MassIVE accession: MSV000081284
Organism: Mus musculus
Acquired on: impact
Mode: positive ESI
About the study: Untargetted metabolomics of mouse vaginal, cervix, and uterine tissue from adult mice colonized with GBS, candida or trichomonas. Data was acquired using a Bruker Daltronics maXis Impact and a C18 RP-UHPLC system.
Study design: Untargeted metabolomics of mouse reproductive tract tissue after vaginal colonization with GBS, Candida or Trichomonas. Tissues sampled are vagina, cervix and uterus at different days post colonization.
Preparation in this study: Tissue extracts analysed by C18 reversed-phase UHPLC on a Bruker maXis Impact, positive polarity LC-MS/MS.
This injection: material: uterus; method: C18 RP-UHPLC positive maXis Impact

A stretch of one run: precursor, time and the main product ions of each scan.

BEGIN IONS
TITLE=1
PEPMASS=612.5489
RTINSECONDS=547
227.197 9
255.228 99
256.233 22
283.259 100
284.263 22
311.286 8
610.056 7
610.396 8
610.722 4
612.551 38
END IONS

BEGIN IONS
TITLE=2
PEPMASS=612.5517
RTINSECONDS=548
227.197 9
255.227 100
256.233 12
283.259 90
284.260 15
311.294 6
610.056 5
610.389 8
610.732 5
612.551 39
END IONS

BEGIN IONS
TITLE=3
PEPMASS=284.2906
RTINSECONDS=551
69.071 4
83.086 5
97.102 5
98.098 4
202.031 4
266.280 12
284.292 100
END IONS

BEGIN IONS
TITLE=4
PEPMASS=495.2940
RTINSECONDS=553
158.964 1
492.545 1
495.294 100
END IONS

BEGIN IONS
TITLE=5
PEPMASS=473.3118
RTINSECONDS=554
249.063 21
250.069 7
305.126 40
306.127 9
361.188 100
362.190 33
417.248 12
END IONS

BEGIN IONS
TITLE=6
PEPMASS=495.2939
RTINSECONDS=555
90.977 4
158.962 3
184.072 2
226.948 2
242.283 2
492.530 2
495.294 100
END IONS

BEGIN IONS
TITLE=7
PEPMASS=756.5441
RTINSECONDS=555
146.980 18
184.070 100
185.073 3
551.497 5
573.478 7
695.454 4
697.471 9
698.474 4
754.530 6
756.544 13
END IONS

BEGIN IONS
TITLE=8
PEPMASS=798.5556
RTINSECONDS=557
86.096 3
146.980 15
184.070 100
185.073 7
621.479 12
655.558 5
656.559 4
745.469 7
780.543 4
782.558 3
END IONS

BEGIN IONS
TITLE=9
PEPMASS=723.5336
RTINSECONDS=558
146.979 38
184.070 100
185.073 12
361.268 18
540.469 60
541.478 17
664.460 46
665.459 28
720.584 12
723.536 36
END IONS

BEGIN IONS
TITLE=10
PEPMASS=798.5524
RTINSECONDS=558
86.096 4
146.979 15
184.070 100
185.072 5
621.479 14
655.554 7
745.475 8
782.561 4
796.564 4
798.551 4
END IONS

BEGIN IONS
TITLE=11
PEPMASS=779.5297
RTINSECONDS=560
146.980 15
184.070 100
185.074 4
577.512 6
599.495 9
723.485 10
724.490 3
END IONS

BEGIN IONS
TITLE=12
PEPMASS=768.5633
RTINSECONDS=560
86.096 7
146.980 30
184.070 100
563.531 8
627.529 25
628.529 13
707.496 10
709.505 15
710.513 9
765.008 7
END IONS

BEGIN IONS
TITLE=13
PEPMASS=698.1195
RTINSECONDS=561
184.070 100
185.074 5
226.951 3
279.268 4
309.272 5
311.291 5
337.270 5
695.629 4
698.120 24
END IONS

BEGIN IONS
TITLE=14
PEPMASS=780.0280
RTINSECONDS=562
146.980 17
184.070 100
185.074 4
577.514 6
599.494 10
723.487 11
724.488 4
END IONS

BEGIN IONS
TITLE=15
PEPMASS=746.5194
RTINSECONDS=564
184.070 100
185.072 5
605.544 5
743.568 3
END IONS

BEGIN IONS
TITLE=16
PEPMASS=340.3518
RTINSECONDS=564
88.076 18
338.337 3
340.352 100
END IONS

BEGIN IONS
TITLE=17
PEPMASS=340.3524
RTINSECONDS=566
88.075 18
338.339 2
340.353 100
END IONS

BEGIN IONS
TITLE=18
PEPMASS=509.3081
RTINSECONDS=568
506.563 8
507.320 7
509.310 100
END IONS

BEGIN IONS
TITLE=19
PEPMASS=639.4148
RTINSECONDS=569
255.226 15
283.258 34
309.274 14
310.273 5
311.287 12
312.291 6
639.418 100
END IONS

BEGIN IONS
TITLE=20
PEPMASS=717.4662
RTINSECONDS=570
184.069 100
714.475 5
714.757 4
715.447 7
715.498 23
717.466 42
END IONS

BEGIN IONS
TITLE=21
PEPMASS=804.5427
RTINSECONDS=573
86.097 10
146.979 60
184.070 100
599.497 11
621.478 50
622.479 19
745.468 36
746.473 21
749.498 13
804.542 57
END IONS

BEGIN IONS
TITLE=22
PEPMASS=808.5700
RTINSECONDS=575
146.979 15
184.070 100
185.073 6
622.480 6
625.508 4
746.472 4
749.496 6
805.546 5
806.552 3
808.569 13
END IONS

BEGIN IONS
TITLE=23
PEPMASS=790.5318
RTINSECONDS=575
164.006 11
184.070 100
185.074 10
605.540 12
649.505 16
786.530 13
787.033 39
787.534 21
788.035 12
790.525 13
END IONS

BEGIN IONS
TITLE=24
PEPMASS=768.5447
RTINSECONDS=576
146.979 12
184.069 32
341.299 33
342.302 7
627.526 100
628.526 41
629.531 12
709.504 13
766.166 10
766.495 13
END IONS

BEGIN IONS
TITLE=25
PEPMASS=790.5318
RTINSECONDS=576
164.005 12
184.070 100
185.073 11
605.542 15
649.507 16
786.528 9
787.032 39
787.536 21
788.038 8
790.525 14
END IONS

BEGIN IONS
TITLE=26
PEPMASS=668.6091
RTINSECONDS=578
283.258 99
284.261 18
311.289 100
312.292 26
668.608 51
END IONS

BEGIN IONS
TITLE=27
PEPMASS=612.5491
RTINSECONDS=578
227.196 7
255.227 100
256.229 18
283.258 99
284.260 20
311.286 11
610.061 13
610.395 22
610.729 9
612.550 40
END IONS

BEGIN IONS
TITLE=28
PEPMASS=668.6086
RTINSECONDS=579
283.257 97
284.262 18
311.288 100
312.292 20
668.610 48
END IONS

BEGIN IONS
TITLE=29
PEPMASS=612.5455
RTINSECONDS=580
255.193 6
255.227 99
256.228 21
283.256 100
284.260 33
311.291 16
610.066 18
610.395 16
610.732 12
612.548 46
END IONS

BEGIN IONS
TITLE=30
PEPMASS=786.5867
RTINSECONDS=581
86.097 3
146.979 17
184.069 100
185.072 6
578.513 4
600.495 7
724.483 8
783.557 15
784.567 8
786.587 5
END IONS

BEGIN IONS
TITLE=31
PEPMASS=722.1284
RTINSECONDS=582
184.069 100
185.074 5
540.467 5
577.513 12
578.512 10
664.459 7
719.420 3
720.577 6
END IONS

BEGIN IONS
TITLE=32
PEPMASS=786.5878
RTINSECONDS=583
146.979 14
184.069 100
185.072 6
578.511 4
600.496 6
724.486 7
729.470 4
783.559 12
784.565 7
786.587 4
END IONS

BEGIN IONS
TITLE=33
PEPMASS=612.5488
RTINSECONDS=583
227.198 4
255.227 100
256.231 11
283.257 90
284.263 17
310.303 4
311.290 15
609.731 4
610.399 8
612.547 31
END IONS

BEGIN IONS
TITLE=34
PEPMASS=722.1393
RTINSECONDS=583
184.070 100
185.073 8
540.467 6
577.512 23
578.513 18
579.524 5
664.461 7
719.514 5
720.580 11
722.136 49
END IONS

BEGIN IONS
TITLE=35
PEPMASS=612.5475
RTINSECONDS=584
227.196 7
255.227 94
256.230 17
282.272 5
283.257 100
284.259 16
310.302 6
311.291 10
610.404 4
612.547 40
END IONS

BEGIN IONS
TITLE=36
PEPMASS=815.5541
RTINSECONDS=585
146.979 8
184.069 100
185.073 14
207.994 15
629.538 4
755.495 7
812.509 12
812.604 6
813.513 7
815.551 60
END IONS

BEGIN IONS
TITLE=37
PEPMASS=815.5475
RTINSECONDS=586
146.978 7
184.070 98
185.074 11
207.993 10
627.526 6
629.532 7
755.484 8
812.513 18
813.509 7
815.549 100
END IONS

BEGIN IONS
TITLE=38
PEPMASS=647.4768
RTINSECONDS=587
335.211 10
391.233 4
644.086 5
644.423 10
644.759 8
645.090 4
645.370 2
645.463 2
647.476 100
END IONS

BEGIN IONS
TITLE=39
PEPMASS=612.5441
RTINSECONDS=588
227.197 8
255.226 100
256.231 22
282.276 5
283.257 86
284.262 21
310.301 6
311.290 6
327.336 4
612.546 41
END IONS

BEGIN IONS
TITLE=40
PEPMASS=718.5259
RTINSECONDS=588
184.070 77
265.245 8
282.271 7
577.509 100
578.512 54
693.124 7
693.453 12
715.507 20
716.512 7
716.792 32
END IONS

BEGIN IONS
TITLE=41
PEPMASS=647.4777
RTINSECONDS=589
226.948 3
335.214 9
391.240 3
644.088 4
644.426 9
644.758 8
645.090 3
645.427 3
645.461 3
647.475 100
END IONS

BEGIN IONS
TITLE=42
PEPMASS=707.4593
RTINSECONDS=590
184.069 100
226.947 11
528.476 11
652.462 8
704.492 10
705.477 13
707.461 97
END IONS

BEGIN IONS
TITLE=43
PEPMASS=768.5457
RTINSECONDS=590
146.978 12
184.069 100
226.946 7
341.299 16
627.524 44
628.529 19
629.533 6
709.501 14
710.505 6
766.562 6
END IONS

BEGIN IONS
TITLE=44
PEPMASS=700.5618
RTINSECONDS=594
184.070 5
252.264 7
264.263 100
265.266 21
282.274 16
502.489 6
520.502 15
521.503 7
682.552 8
683.557 6
END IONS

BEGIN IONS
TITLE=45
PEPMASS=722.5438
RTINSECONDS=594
184.069 12
185.076 1
226.947 2
577.509 1
578.508 3
719.475 2
719.965 1
720.001 1
720.581 1
722.543 100
END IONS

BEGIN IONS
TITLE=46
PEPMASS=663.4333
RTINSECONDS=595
158.962 5
226.947 11
283.258 100
311.287 92
312.289 4
320.857 9
660.407 8
661.419 10
661.478 8
663.434 97
END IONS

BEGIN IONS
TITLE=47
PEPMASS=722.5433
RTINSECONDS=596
184.069 35
226.949 2
361.273 2
578.516 7
579.511 3
664.456 2
719.476 5
719.987 4
720.482 3
722.543 100
END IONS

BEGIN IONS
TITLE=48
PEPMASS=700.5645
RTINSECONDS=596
184.069 9
226.945 17
252.261 7
264.263 100
265.266 21
282.274 13
520.499 18
521.509 7
682.551 9
697.476 11
END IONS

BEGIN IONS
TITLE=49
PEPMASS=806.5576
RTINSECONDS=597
86.097 17
146.979 93
184.070 100
623.493 30
624.496 16
625.506 27
747.482 25
748.487 18
749.500 24
806.555 48
END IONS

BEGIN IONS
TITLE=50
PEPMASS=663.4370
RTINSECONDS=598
158.961 6
226.946 14
281.239 5
283.259 100
311.288 98
320.855 4
520.501 6
660.662 5
661.463 7
663.432 86
END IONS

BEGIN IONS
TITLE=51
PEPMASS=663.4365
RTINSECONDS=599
158.960 7
226.947 23
265.958 4
283.257 100
311.287 96
320.861 10
660.471 6
661.461 9
663.434 39
END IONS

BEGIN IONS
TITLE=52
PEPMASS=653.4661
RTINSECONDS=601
158.962 10
226.947 14
283.255 22
311.292 14
317.203 20
373.227 6
634.417 8
651.393 6
651.434 8
653.467 100
END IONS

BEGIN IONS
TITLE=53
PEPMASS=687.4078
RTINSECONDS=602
158.961 5
184.069 28
216.914 4
226.944 9
685.429 27
687.407 100
END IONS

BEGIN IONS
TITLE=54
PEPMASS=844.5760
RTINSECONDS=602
146.981 3
158.961 3
184.069 11
226.950 3
780.538 4
781.510 2
781.546 3
841.570 4
842.576 3
844.570 100
END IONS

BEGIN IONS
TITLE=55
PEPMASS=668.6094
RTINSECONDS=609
158.960 3
226.947 6
283.258 100
284.260 20
311.289 94
312.292 19
668.609 45
END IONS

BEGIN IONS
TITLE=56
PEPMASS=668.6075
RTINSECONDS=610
158.960 3
226.945 7
283.257 100
284.261 19
311.288 100
312.292 22
313.295 3
668.609 52
END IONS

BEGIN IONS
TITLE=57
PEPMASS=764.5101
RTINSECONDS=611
184.070 100
185.074 10
226.948 7
313.270 9
623.496 98
624.497 53
625.498 14
760.837 14
761.168 12
761.505 13
END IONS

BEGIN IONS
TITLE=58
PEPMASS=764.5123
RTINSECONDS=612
184.070 47
185.073 6
313.267 8
385.266 5
623.495 100
624.499 43
625.503 10
760.828 5
761.168 8
761.503 9
END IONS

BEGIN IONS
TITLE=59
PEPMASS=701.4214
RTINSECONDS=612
90.976 5
158.964 7
184.072 5
226.947 32
362.926 5
698.127 6
698.473 9
699.459 5
699.504 17
701.423 100
END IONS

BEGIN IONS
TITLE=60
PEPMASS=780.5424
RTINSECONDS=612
146.979 100
184.071 93
575.494 24
577.513 29
597.474 31
599.487 27
721.468 36
723.484 37
724.488 21
780.541 85
END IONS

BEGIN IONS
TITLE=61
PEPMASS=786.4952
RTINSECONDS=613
120.965 8
146.979 13
164.005 22
184.070 100
623.494 12
645.479 23
646.481 9
743.456 14
744.455 8
786.495 19
END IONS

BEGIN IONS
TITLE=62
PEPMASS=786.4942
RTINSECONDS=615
146.979 9
164.006 21
184.070 100
623.493 7
645.476 25
646.477 8
743.453 13
744.453 6
784.562 5
786.496 16
END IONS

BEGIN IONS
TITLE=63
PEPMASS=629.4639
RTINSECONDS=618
158.963 10
226.948 12
255.227 13
269.241 19
283.259 26
297.275 7
317.205 9
626.570 8
627.569 6
629.466 100
END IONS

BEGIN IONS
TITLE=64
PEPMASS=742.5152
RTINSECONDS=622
226.947 13
255.229 31
283.258 100
284.259 29
311.292 33
340.316 46
368.347 15
380.312 14
603.523 28
742.516 69
END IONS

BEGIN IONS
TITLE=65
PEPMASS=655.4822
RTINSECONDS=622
216.918 7
226.948 12
283.259 11
311.284 10
317.204 15
373.223 6
652.184 5
653.433 23
653.768 12
655.483 100
END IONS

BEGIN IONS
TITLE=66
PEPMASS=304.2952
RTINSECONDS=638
80.052 15
304.295 100
END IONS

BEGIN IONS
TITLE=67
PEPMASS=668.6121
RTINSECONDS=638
90.977 5
158.959 8
226.947 31
265.956 3
283.259 100
284.261 18
311.289 85
312.293 21
668.613 50
END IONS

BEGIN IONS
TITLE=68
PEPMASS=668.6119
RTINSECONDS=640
90.977 4
129.984 4
158.961 10
226.948 25
283.257 98
284.262 27
311.289 100
312.294 24
362.920 3
668.609 57
END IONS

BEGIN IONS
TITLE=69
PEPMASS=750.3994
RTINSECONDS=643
226.947 7
361.267 5
709.374 100
710.378 51
711.372 46
712.376 18
713.370 5
END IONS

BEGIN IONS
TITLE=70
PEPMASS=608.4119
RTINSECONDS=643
129.985 20
158.962 11
184.883 5
197.974 5
200.948 8
226.946 14
265.958 20
283.256 5
605.417 4
608.412 100
END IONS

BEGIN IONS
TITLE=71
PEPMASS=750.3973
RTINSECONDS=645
226.947 5
709.372 100
710.374 47
711.373 53
712.375 18
713.383 4
END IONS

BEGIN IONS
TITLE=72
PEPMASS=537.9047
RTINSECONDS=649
129.986 29
158.963 21
197.973 9
226.951 10
252.265 17
264.264 100
265.267 16
265.957 13
282.274 27
284.292 6
END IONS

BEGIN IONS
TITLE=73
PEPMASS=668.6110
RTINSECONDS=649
158.962 7
226.947 11
283.259 100
284.261 18
311.290 94
312.293 22
668.612 35
END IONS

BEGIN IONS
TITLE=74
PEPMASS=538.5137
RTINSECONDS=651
129.986 3
252.265 13
253.268 3
264.264 100
265.267 21
282.276 17
283.279 5
END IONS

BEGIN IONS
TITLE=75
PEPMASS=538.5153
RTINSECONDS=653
129.986 5
252.265 11
264.265 100
265.268 20
265.960 5
282.276 16
283.283 3
536.600 4
END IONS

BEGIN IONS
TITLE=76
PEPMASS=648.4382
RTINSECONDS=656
158.963 3
200.953 3
226.947 8
243.934 3
265.961 5
646.481 3
648.437 100
END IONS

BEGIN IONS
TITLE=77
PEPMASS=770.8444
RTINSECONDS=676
158.963 21
226.948 100
227.949 5
265.962 11
294.937 8
362.923 23
430.908 15
626.514 7
629.482 5
727.460 7
END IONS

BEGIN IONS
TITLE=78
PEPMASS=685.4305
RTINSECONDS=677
226.947 1
667.789 1
682.131 1
682.459 1
682.801 1
685.432 100
END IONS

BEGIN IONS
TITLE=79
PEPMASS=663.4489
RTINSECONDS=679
383.133 7
439.199 33
440.203 7
495.262 100
496.265 29
551.325 75
552.328 25
607.387 51
608.390 19
663.450 21
END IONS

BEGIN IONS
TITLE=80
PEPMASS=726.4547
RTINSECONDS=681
685.432 100
686.435 49
687.439 10
END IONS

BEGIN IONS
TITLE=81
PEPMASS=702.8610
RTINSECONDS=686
90.976 7
158.962 24
226.949 100
227.955 4
265.959 6
294.934 5
362.922 15
430.909 5
END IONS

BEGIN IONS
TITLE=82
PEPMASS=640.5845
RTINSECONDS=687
129.989 7
226.950 7
255.229 31
256.230 4
265.959 10
283.260 100
284.264 19
311.292 31
312.298 11
640.586 30
END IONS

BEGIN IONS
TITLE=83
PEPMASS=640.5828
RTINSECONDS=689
129.985 9
226.950 7
255.228 35
256.233 8
265.961 6
283.259 100
284.262 17
311.291 38
312.294 7
640.582 31
END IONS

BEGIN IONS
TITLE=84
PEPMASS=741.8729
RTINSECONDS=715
129.986 26
158.965 26
197.973 9
226.950 95
265.960 100
266.960 9
333.950 6
401.929 12
599.503 12
600.501 12
END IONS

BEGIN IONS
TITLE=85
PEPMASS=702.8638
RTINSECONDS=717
90.977 7
158.963 20
226.950 100
227.953 4
265.959 4
294.934 6
362.925 15
430.912 4
END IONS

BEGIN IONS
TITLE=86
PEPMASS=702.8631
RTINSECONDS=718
90.978 8
158.964 27
226.950 100
227.955 3
265.959 5
294.934 7
362.924 15
430.913 7
END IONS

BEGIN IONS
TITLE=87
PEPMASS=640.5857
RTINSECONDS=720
129.986 4
226.950 6
255.230 29
256.235 6
265.962 4
283.262 100
284.266 23
311.294 33
312.296 6
640.588 31
END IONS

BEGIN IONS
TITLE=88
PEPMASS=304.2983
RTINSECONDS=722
80.052 14
81.056 2
304.298 100
END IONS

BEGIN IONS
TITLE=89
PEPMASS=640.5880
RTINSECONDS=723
226.951 4
255.230 32
256.234 6
265.959 4
283.261 100
284.266 18
285.268 5
311.292 29
312.297 7
640.587 36
END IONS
